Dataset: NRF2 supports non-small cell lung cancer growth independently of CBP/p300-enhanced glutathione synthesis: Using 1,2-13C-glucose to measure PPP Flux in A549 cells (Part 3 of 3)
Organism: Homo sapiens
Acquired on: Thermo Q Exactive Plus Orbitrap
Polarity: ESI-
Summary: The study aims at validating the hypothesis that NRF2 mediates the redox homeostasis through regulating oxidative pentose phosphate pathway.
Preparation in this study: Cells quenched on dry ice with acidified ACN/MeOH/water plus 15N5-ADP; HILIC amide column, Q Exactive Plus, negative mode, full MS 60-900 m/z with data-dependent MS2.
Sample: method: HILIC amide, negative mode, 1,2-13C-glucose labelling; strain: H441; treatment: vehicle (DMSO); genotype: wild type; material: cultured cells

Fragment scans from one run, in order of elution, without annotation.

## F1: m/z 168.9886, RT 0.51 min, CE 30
125.096 1
168.989 100

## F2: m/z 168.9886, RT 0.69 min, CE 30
125.096 1
150.987 1
168.989 100

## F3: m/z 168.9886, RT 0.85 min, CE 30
97.065 1
125.096 1
128.994 1
168.989 100

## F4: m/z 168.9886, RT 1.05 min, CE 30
59.013 1
61.987 1
81.034 1
84.950 1
97.028 1
97.065 1
105.014 1
125.023 1
125.060 1
125.096 8
150.988 1
168.989 100

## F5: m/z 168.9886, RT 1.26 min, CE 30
57.033 1
83.049 1
95.978 1
96.959 1
97.065 2
98.024 1
122.893 1
123.080 1
125.023 1
125.060 2
125.096 5
127.050 1
150.988 1
168.989 100

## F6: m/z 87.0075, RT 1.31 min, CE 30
64.328 94
83.054 100

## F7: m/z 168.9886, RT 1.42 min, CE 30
76.969 4
78.918 6
80.916 11
125.060 2
125.071 2
125.096 2
127.050 2
150.988 81
152.967 9
168.988 100

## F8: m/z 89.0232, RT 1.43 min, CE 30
53.311 8
59.013 9
76.240 8
89.023 100

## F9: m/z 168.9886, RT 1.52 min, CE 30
76.970 2
78.918 2
80.916 3
125.060 2
125.096 1
126.019 1
150.988 53
152.967 6
168.988 100

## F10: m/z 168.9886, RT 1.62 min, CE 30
59.012 1
84.008 1
87.007 2
97.065 1
98.024 1
99.019 1
123.055 1
125.035 1
125.060 2
125.071 3
125.096 1
126.019 4
127.050 1
150.988 9
151.050 3
152.967 1
168.989 100

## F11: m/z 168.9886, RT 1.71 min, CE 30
81.033 1
87.008 4
97.065 1
98.024 1
123.063 1
125.035 1
125.060 1
125.096 2
126.019 1
127.050 1
150.988 5
151.059 3
167.054 1
168.989 100

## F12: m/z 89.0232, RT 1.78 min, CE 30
61.019 29
70.885 8
89.023 100

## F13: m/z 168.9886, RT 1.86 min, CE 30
81.034 1
85.039 1
87.008 5
97.065 1
98.023 1
123.063 1
125.035 1
125.060 1
125.096 1
126.019 1
126.030 1
134.864 1
150.988 3
151.059 3
167.052 1
168.989 100

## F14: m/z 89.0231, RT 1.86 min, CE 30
60.016 6
61.019 28
89.023 100

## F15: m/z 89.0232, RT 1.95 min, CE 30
60.016 6
61.019 27
89.023 100

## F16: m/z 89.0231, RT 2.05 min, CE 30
58.079 6
61.019 18
89.023 100

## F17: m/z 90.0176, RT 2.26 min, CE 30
61.019 4
78.614 3
90.018 100

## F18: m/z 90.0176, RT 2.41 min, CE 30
61.019 8
90.018 100

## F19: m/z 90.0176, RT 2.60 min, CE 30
61.019 7
66.935 7
90.018 100

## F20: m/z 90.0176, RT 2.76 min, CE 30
73.933 13
90.018 100

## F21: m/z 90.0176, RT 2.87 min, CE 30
68.676 15
72.366 12
74.435 16
90.018 100

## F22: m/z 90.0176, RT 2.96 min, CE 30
75.965 16
90.018 100

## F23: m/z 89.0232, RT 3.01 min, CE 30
79.045 4
87.162 5
89.023 100

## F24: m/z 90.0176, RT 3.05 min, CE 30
55.102 15
59.774 15
62.593 19
90.018 100

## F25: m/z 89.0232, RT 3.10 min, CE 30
74.551 3
78.675 3
85.648 4
89.023 100

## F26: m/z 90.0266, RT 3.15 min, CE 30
72.016 2
73.020 1
88.011 3
90.027 100

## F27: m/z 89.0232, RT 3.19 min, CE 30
71.013 4
87.008 3
89.023 100

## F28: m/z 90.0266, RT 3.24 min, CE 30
72.016 3
88.011 2
90.027 100

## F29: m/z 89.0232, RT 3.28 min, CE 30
71.013 3
87.008 2
89.023 100

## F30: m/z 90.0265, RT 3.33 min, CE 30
72.016 3
73.019 1
88.011 3
90.027 100
